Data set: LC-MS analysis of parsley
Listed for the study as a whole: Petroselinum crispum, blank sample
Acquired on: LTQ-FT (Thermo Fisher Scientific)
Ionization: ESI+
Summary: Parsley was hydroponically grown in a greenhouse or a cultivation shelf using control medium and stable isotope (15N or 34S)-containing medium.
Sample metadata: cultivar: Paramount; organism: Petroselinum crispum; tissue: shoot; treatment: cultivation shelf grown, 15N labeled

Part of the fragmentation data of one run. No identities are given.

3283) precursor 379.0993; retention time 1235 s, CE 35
369.2054:8 361.1556:100 333.1715:17 329.0434:5 319.2192:5 276.9235:11 273.0419:6 247.0820:25 243.0219:5 231.1004:21

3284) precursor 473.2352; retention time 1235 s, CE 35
455.3049:100 454.6818:31 369.1774:46 368.3698:45 294.8725:22 275.0428:72 265.1835:78 253.2349:25 221.0786:23 133.0933:25

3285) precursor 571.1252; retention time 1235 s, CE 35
553.3138:80 552.7087:20 535.1619:10 467.1208:7 395.3679:9 379.1820:100 377.1185:6 362.9691:16 361.3678:6 246.8353:6

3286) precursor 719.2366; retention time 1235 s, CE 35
701.0942:12 557.3903:5 549.1985:32 526.9040:100 379.2178:13 361.0046:21 289.1356:25 275.1757:19

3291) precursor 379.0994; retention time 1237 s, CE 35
361.0331:100 360.3200:23 333.0746:39 332.2932:24 318.7728:12 313.0086:12 291.2070:12 289.1000:33 247.1373:48 181.0203:15

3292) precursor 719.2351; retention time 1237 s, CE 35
706.6003:18 585.5795:69 538.9387:25 527.2686:100 525.3996:13 379.1533:85

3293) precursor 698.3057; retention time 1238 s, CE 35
680.0132:53 536.4038:42 490.1555:98 462.1265:47 449.9797:100 416.1603:42

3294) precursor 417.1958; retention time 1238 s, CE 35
408.2869:8 407.4679:18 399.8484:13 399.1017:100 381.2618:12 371.2708:13 353.1198:10 255.1350:22 238.2614:9 208.9130:11

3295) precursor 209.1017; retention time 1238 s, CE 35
191.0271:62 181.0768:20 177.0908:7 168.0761:13 167.1393:18 165.0607:5 162.9347:100 152.9755:4 144.9729:14 134.9769:4

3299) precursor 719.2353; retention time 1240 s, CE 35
701.3253:75 556.8055:36 527.3321:100 511.2506:26 494.9827:29 379.1684:27 365.2761:15 361.2910:34

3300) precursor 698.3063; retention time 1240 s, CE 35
680.9233:70 568.4281:20 566.4979:100 565.3940:23 524.1245:42 493.6882:39 465.5651:23

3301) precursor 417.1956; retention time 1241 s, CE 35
408.0515:11 399.0658:100 396.9845:18 374.0130:26 373.2100:26 369.9761:11 333.0577:11 254.9486:18 216.9783:12 208.9766:15

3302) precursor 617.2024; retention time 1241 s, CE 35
599.0245:51 571.3170:31 555.1141:22 487.4816:25 466.8849:25 443.3055:33 425.1647:100 391.0986:15 321.1884:16 201.2052:15

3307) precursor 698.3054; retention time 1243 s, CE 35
663.6987:35 577.9907:20 562.6552:56 545.1217:87 508.1346:15 489.7651:59 471.6718:62 462.0391:100 370.1691:42

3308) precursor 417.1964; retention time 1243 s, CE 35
407.7178:15 399.1324:100 381.4028:21 380.6798:15 372.2927:21 371.1975:36 357.1923:17 355.0669:23 336.1439:19 312.7262:21

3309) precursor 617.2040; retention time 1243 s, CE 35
599.1058:100 581.4241:10 517.2480:17 498.0308:21 483.5632:15 469.2996:17 455.1314:42 435.0692:21 425.0884:88 409.2069:21

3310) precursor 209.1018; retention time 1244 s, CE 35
193.1186:7 191.1083:58 181.0574:22 177.0077:4 167.9791:14 166.9997:15 162.8719:100 149.0130:7 144.9778:9 135.0046:5

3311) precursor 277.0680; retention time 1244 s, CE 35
259.1798:48 258.0638:18 249.1084:10 241.1194:11 235.1371:100 230.9062:17 217.0445:23 211.0048:9 201.0366:9 198.9591:9

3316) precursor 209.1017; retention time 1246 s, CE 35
193.0527:7 191.1089:81 181.1450:27 167.9931:14 166.9047:26 162.8999:100 152.9524:6 148.9509:6 145.1035:8 124.9599:5

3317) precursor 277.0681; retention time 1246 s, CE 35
259.1271:47 258.1474:12 249.0912:7 248.1361:11 235.1299:100 231.1510:9 216.9876:15 198.9646:7 188.9833:11 187.0181:8

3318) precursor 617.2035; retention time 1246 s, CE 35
599.0737:100 598.2969:28 555.3589:26 514.8336:52 487.2509:42 483.9509:24 465.1293:33 425.1318:45 409.1999:26 358.2515:26

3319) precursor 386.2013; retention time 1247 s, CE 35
369.4175:36 368.1956:58 366.0726:65 340.2650:91 324.0994:72 310.9860:44 294.9065:100 258.9442:81 240.9892:28 225.1331:24

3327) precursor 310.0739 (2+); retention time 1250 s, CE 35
489.2768:52 488.3306:16 413.2453:15 359.1142:100 358.0529:18 301.0177:93 277.9398:52 271.9605:35 244.9567:32 131.0534:100

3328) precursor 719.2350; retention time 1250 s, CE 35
689.4575:30 634.2065:65 591.3291:45 588.4395:23 586.1425:58 528.3104:100 391.7049:34 378.1443:42 361.2313:31

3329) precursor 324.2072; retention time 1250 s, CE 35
268.1537:100 220.1864:2 212.1487:3

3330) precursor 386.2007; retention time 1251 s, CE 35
368.2596:89 350.0470:30 341.9907:30 332.0292:30 295.0671:83 281.7109:100 264.7497:27 258.9443:39 134.0492:33 114.8747:30

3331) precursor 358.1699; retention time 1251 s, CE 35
341.7306:71 341.1290:36 295.9214:100 295.0201:70 294.3029:18 259.9396:24 259.0771:19 213.0379:24 211.0725:28 178.9682:21

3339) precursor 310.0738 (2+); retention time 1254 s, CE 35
489.1581:50 488.3725:21 413.1673:15 359.1200:94 358.1044:21 300.9908:100 277.9834:60 272.0163:33 245.0703:32 130.9421:96

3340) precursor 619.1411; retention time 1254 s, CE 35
601.2101:23 600.2449:7 543.3177:4 489.1807:100 488.2111:30 471.2756:5 413.2704:5 360.2200:1 359.1094:85 358.2991:22

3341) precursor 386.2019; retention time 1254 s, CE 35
368.7058:27 367.9249:100 366.1758:20 332.2408:46 305.0631:28 296.1607:38 282.0365:55 258.7099:56 238.1918:22 237.0300:20

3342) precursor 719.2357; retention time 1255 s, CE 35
601.1213:55 585.8056:68 527.6784:100 474.0608:92 396.2327:47 360.1141:53 351.2140:33 316.0583:57

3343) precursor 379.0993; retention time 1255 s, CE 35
370.8217:3 362.1353:9 361.2179:12 336.0645:100 334.0202:3 333.3783:3 318.1160:3 289.9899:3 248.1652:4 247.1506:5

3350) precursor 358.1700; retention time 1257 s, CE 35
340.7271:66 339.7628:4 339.0756:3 295.0596:100 294.3151:26 258.8083:34 258.1482:10 225.9653:3 208.9705:12 114.9809:8

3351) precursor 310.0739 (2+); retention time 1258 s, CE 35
543.2242:14 489.1443:59 488.1539:14 359.1281:100 358.1021:14 301.0056:99 278.0164:54 272.0009:42 244.9659:37 130.9626:91

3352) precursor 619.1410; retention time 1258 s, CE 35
601.2483:21 600.3930:8 543.2618:3 489.1705:100 488.1680:28 471.2357:5 470.2602:2 413.2444:4 359.0931:78 358.2885:20

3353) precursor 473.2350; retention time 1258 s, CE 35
455.2203:77 427.2290:35 369.1965:65 325.1263:26 295.0646:19 275.1134:16 265.0423:100 253.1873:67 221.1061:83 133.0355:25

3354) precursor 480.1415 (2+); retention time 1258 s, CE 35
619.3410:5 618.1985:5 309.8637:100

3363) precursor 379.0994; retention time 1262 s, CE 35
361.2066:100 350.2959:10 333.2802:10 331.0162:11 314.7712:8 312.0995:11 302.0036:7 288.9591:10 265.1747:11 247.1612:34

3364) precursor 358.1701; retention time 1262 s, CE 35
340.7235:50 339.9112:14 294.9788:100 294.3168:24 258.8394:34 258.1810:5 208.8672:15 178.8724:5 149.9409:3 114.9935:8

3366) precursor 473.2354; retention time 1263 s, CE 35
455.2863:100 427.0932:31 369.0885:75 368.4542:83 275.0339:19 265.1545:72 253.1944:59 221.0760:95 203.0841:31 133.0415:22

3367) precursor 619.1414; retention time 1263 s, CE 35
601.2993:21 600.1808:7 543.1860:2 489.1490:100 488.1608:29 471.2797:5 413.1415:7 360.2080:2 359.0760:90 358.1045:17

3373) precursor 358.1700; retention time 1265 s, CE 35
340.6969:53 339.7244:7 295.0084:100 294.2361:12 258.8767:33 258.0455:7 208.9478:11 178.9528:4 150.0484:3 114.9461:7

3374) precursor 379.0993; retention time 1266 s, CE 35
369.2738:23 360.9908:100 348.9748:55 333.1311:33 319.1654:18 313.1794:46 264.9332:16 263.1612:49 247.1459:64 180.9182:38

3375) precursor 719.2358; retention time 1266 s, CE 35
701.5644:100 659.2427:54 569.1575:51 379.1202:38 365.3492:18 271.2184:63

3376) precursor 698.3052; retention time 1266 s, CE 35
680.2518:18 660.6196:39 636.3260:100 565.3384:11 432.5049:21 378.2223:15 292.8139:21

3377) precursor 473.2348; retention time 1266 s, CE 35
455.2851:100 427.1356:36 369.1384:78 368.2174:95 325.2145:58 295.0937:22 265.1522:91 258.9521:22 253.0999:66 221.1157:66

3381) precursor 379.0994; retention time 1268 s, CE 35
361.0864:100 360.2931:50 348.3646:20 333.0440:21 289.0781:24 276.9945:20 271.8543:15 247.0912:30 231.1812:19 149.1445:16

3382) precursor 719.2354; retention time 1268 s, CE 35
553.0182:21 510.7039:49 473.6595:21 379.3542:100

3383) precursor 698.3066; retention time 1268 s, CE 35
679.5452:100 652.0179:13 611.5906:15 561.9120:58 508.1259:58 465.2924:53 343.0095:18 221.1689:11

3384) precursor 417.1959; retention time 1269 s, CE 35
398.8694:46 393.7570:54 371.2134:100 328.9280:30 321.1700:24 283.1687:22 255.1761:44 236.1927:30 140.8481:18 137.0413:52

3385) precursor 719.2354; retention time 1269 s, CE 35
701.6973:100 615.8636:21 517.2552:31 447.2729:65 396.2035:17 382.2184:37

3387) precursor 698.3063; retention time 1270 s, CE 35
684.2444:100 680.6705:23 619.1611:30 614.2262:13 588.1952:11 569.7766:48 550.1948:22 512.0949:58 489.3505:15 453.3478:55

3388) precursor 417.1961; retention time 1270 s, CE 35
399.1911:100 398.3715:33 389.2584:22 372.8188:35 370.6656:27 367.8696:17 357.1432:26 312.9529:40 283.2010:32 255.1093:27

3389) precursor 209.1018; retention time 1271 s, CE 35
193.0099:6 191.0808:53 181.0521:24 168.0326:11 167.1262:14 165.0661:6 162.8940:100 149.0007:7 145.0527:7 135.0776:6

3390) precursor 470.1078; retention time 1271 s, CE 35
424.0338:100 387.9342:1 378.1637:17 360.1765:5 335.9695:3 322.1015:3 276.0488:10

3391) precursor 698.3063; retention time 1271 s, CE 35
690.5759:37 681.7337:21 680.6983:100 641.3514:16 601.4698:17 538.2632:32 529.5458:12 419.0145:12 394.0212:20 310.2251:47

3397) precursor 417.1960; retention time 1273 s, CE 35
400.1499:16 399.3274:94 381.6686:19 371.0023:100 312.8235:71 288.9557:24 255.2555:20 218.9946:22 208.7641:15 149.1763:17

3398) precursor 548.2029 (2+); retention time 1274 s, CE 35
530.3195:37 459.4852:100 395.1199:54 387.6611:62 368.5069:59 365.9841:32 365.3321:48 340.0680:51 296.6385:37 218.0042:63

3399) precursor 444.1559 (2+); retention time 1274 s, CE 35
471.1364:6 425.0851:3 398.0810:2 396.9485:2 340.7751:3 339.9795:100 317.1024:2 235.9714:3 213.1248:1 208.8504:1

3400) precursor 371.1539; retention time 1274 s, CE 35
362.1267:7 354.9887:19 353.0617:38 335.4115:8 324.9540:100 288.8995:12 267.0909:7 237.1377:8 208.8267:30 163.0407:17

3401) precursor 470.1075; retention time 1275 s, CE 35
424.0162:100 388.0363:2 378.1427:19 360.0758:5 335.9538:4 334.0222:1 322.1070:4 276.0158:9

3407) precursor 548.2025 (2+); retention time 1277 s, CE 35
514.4070:37 443.8526:100 442.9252:25 434.7510:16 418.0972:21 361.4159:23 339.9832:32 339.3563:61 300.9928:26 297.4544:32

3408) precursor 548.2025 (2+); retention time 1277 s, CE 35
531.5112:17 530.3868:12 468.8349:10 443.7032:91 441.4165:14 435.2049:11 424.8293:14 415.1332:15 378.2608:11 340.0582:100

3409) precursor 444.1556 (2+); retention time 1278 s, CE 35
471.0612:7 425.1106:3 398.0928:1 340.0288:100 316.9885:2 235.9756:4

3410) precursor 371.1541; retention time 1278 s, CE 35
354.9759:11 353.2670:35 334.8555:11 328.2216:24 325.0092:100 269.0309:16 267.2346:42 266.1001:17 208.9277:45 162.8163:22

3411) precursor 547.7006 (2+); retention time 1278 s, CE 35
538.0502:15 529.2789:54 524.1500:17 415.0855:51 399.0541:19 371.1235:14 365.0071:31 339.1275:100 298.8976:12 296.5468:21

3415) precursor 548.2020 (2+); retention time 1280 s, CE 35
619.1907:88 529.1293:37 450.3663:49 386.1959:44 378.1660:39 339.2195:45 324.6133:88 296.7329:62 265.1292:100 207.0437:48

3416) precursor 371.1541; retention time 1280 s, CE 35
355.2027:10 352.8642:28 325.0817:100 314.2874:8 285.1469:10 282.1603:9 281.2181:17 267.0893:17 215.2254:14 208.7608:25

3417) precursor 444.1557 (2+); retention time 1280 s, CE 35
471.0741:7 425.1808:3 398.1756:2 340.7346:3 340.0400:100 316.9744:2 236.0210:4 213.0600:1 162.9090:1

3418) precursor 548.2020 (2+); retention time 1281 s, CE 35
531.5013:7 470.7087:15 443.9725:100 417.2678:15 365.2824:9 354.4697:6 339.9963:56 317.2037:15 309.1775:13 298.7092:7

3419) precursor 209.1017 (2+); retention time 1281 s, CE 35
193.0163:10 191.0966:61 180.9820:34 173.1773:8 167.1152:15 164.9585:7 163.1021:100 162.4995:38 149.0930:9 145.1681:14

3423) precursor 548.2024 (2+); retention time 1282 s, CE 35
508.6459:16 483.9659:16 443.8806:55 403.0256:12 387.1797:23 378.3730:16 371.4113:22 341.2465:15 340.3971:100 309.2318:13

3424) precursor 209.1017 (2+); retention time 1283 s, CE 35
191.0785:66 181.0640:22 172.8593:10 167.0927:7 163.0766:100 162.4506:21 152.9791:8 148.9738:7 144.9838:10 134.9747:9

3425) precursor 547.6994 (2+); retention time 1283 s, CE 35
535.1097:29 529.6982:25 529.0460:63 515.0903:17 501.2036:42 485.2966:22 397.2612:26 339.1013:100 327.5646:18 279.1923:23

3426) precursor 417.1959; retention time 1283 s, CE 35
400.2198:41 374.2185:37 356.1773:35 332.3893:44 322.0410:100 314.0612:85 285.9939:84 248.2576:40 170.0115:78 123.9103:55

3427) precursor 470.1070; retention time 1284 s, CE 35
424.0470:100 387.9888:2 378.0802:18 360.1114:4 335.8502:5 334.1212:1 322.0232:4 275.9755:10

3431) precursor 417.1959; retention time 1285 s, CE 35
399.8544:100 395.1318:26 389.9169:11 374.0692:42 353.9858:12 352.4147:21 322.1657:25 288.3214:10 170.1034:61 123.9171:10

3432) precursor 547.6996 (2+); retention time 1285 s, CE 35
508.4668:56 503.2222:33 501.5742:39 481.4661:33 432.7448:29 398.9935:29 356.3107:49 339.2693:100 296.6736:45 189.0652:31

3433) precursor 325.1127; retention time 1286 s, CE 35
288.9141:4 270.9745:5 269.1553:20 268.1704:100 221.0866:6 220.2635:21 212.0707:4 162.9910:9 144.9453:5 126.9207:2

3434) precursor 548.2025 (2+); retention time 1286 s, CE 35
531.1335:33 527.9437:25 444.6012:100 443.9641:52 414.2210:16 357.3004:16 341.1153:13 340.2569:55 236.1183:27 233.2519:14

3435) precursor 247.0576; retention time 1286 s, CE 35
229.0780:100 216.9677:8 211.1857:10 201.1199:16 198.8549:8 187.0725:16 170.9733:10 157.1478:10 145.0585:6 114.9859:6

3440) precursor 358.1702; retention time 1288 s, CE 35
340.7113:66 295.0497:100 258.7726:39 257.9527:7 225.9519:4 208.7868:16 178.8674:4 162.8892:4 150.0001:4 114.9423:6

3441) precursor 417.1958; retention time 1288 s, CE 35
400.9402:30 400.1129:40 374.2232:31 371.9299:34 348.2563:30 310.9296:39 286.3543:28 170.0578:100 152.1622:40 123.8811:28

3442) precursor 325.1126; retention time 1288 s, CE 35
288.9093:3 270.9293:3 269.1914:19 268.1553:100 221.1377:5 212.0168:4 162.9178:7 144.8955:4 126.9522:1

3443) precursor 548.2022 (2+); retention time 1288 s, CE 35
447.6256:20 446.5385:16 445.1617:15 444.4959:33 443.8071:16 415.0692:32 378.8860:34 360.8480:17 340.3804:100 338.9024:36

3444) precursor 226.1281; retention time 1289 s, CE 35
210.0028:2 208.7705:100 181.2308:2 180.2149:3 162.9285:11 119.9832:2

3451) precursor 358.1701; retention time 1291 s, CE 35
339.3747:13 294.9780:100 294.2836:25 277.0628:4 258.8073:42 241.0006:3 225.9489:3 208.8777:12 178.8030:6 114.9707:14

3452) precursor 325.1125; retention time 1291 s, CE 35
288.9472:4 271.0273:3 269.1668:15 268.1992:100 221.1880:6 212.2014:3 162.9250:8 144.9612:3 126.9724:2

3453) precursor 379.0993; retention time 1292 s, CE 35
361.2956:100 341.9657:47 333.1845:34 312.8476:85 311.6601:43 289.2177:65 277.1123:99 276.0270:67 271.9409:82 169.8837:35

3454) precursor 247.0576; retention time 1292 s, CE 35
232.0479:7 229.0885:100 219.1746:8 200.8781:15 199.1350:13 187.1808:8 159.0634:7 157.0455:7 143.1111:8 115.0385:8

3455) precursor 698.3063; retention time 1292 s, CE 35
680.2261:32 651.9802:100 609.2479:62 567.3694:30 566.1614:68 538.6783:17 525.8773:55 385.8434:7

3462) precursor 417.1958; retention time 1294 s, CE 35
408.0901:36 399.0331:52 384.9463:14 371.0869:63 370.4043:35 329.0097:14 325.0977:58 208.8018:100 163.0746:16 149.0109:16

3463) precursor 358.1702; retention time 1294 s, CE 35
340.7613:49 339.7620:6 294.8624:100 276.8881:2 258.8977:27 258.2018:8 208.8655:10 178.8618:2 150.0674:2 114.9743:7

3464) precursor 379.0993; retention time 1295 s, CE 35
361.0571:36 360.2021:17 318.8831:26 312.0697:37 302.0218:20 276.9992:29 276.0579:100 273.0408:28 271.9223:38 137.0729:16

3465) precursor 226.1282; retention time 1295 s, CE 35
208.9210:100 208.1922:17 181.1480:2 180.0811:2 162.9384:11

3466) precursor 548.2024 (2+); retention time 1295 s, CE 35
531.3709:36 530.5193:17 503.3871:13 444.2138:100 417.2830:23 415.2056:12 357.3549:13 340.6167:64 339.0096:14 323.1910:17

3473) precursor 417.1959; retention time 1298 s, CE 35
399.1140:49 398.3556:10 370.9774:100 353.1933:30 328.9875:16 325.0143:50 285.0752:12 208.7905:87 162.8459:22 149.0907:38

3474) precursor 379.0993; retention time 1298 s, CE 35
361.0884:69 359.9892:28 343.2187:17 313.1942:19 302.1260:26 291.0600:21 277.0431:30 276.1395:100 271.9530:57 263.2584:20

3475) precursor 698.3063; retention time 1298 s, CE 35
680.5661:93 662.5453:47 652.0325:63 634.3127:25 618.7106:16 617.4293:15 605.2858:69 536.1275:100 364.3607:22 315.9095:46

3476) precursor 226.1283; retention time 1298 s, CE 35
208.9420:100 208.2489:14 180.1303:3 163.0103:10

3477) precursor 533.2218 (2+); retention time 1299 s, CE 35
514.8061:100 505.4843:28 485.4608:33 473.4336:26 445.4435:98 435.1045:29 399.2083:73 363.4578:33 325.1000:63 296.1772:45

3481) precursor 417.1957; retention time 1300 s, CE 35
399.0218:100 371.2393:86 370.4197:82 357.2085:20 353.1533:24 343.3068:21 329.1109:27 325.1304:71 313.2342:21 209.1764:28

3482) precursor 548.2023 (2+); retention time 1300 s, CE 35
530.6104:100 519.3242:27 517.3178:44 449.4236:24 436.2687:19 414.4707:35 400.3134:34 378.4185:26 298.3343:63 296.7992:38

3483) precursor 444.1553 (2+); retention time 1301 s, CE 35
471.2379:6 425.0907:2 398.1219:3 397.1151:1 341.4078:1 340.6784:2 340.0262:100 317.0480:3 236.0684:4

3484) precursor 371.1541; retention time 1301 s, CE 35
362.6720:11 355.1392:21 353.2650:40 348.3460:18 335.3721:12 328.3557:13 325.0338:100 267.2172:43 215.0529:10 208.9815:29

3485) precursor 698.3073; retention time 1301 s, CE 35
679.4518:39 608.1096:73 593.4426:100 581.9911:32 566.3489:75 365.2083:26 358.0742:68

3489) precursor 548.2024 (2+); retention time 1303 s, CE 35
592.7616:23 529.6263:80 501.8390:96 450.3239:100 416.1548:17 399.3762:16 358.2072:28 341.1467:16 296.9935:47 267.3743:30

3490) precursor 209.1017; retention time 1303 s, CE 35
193.0323:3 191.0621:27 181.0186:13 173.0209:4 168.0842:2 167.0572:6 165.0354:3 162.8945:100 148.9043:4 145.0376:9

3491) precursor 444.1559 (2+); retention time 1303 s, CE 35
471.0882:5 425.0893:4 398.1024:3 340.8094:3 339.9849:100 316.9805:4 236.0862:3 208.8385:1

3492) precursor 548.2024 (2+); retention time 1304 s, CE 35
530.4795:42 505.1859:40 503.3491:29 502.4879:26 473.5827:43 415.3987:28 400.8947:100 340.0872:38 309.0971:35 252.9408:37

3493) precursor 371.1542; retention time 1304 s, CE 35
355.2624:15 353.1652:99 328.3124:11 327.1455:11 324.9721:100 267.1331:63 255.1225:19 208.9536:26 162.9915:23 144.9357:11

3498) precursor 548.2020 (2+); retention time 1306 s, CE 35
503.8588:34 481.8433:21 450.0219:58 443.2726:100 432.3685:23 378.3163:50 340.4020:27 339.0774:25 310.3387:31 277.1084:56

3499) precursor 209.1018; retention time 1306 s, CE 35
191.0399:19 181.0535:6 173.0480:3 167.9450:2 167.0584:3 162.8366:100 148.9664:2 144.9816:11 127.1396:1 84.9453:1

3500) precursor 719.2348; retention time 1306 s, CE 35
675.2083:100 587.3411:20 585.3093:75 361.0236:50

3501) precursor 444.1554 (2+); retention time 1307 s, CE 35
471.1830:7 425.0603:3 398.0588:5 397.0988:2 340.7803:4 339.9908:100 317.0286:2 296.0805:2 236.0035:4 162.7816:1

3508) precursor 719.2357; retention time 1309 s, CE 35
701.8140:100 674.6763:30 620.4946:33 587.0776:20 570.8152:55 569.1353:14 396.3691:12 395.1600:44 379.0162:39 366.2029:77

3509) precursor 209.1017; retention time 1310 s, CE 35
191.0083:19 181.1356:4 172.9524:2 167.9281:3 167.0940:2 164.9943:2 162.8239:100 149.1722:2 144.8727:7 134.8486:2

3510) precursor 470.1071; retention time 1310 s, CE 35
424.0592:100 387.9549:1 378.1287:18 360.0688:4 336.8998:1 335.8551:5 322.1080:3 276.0320:10
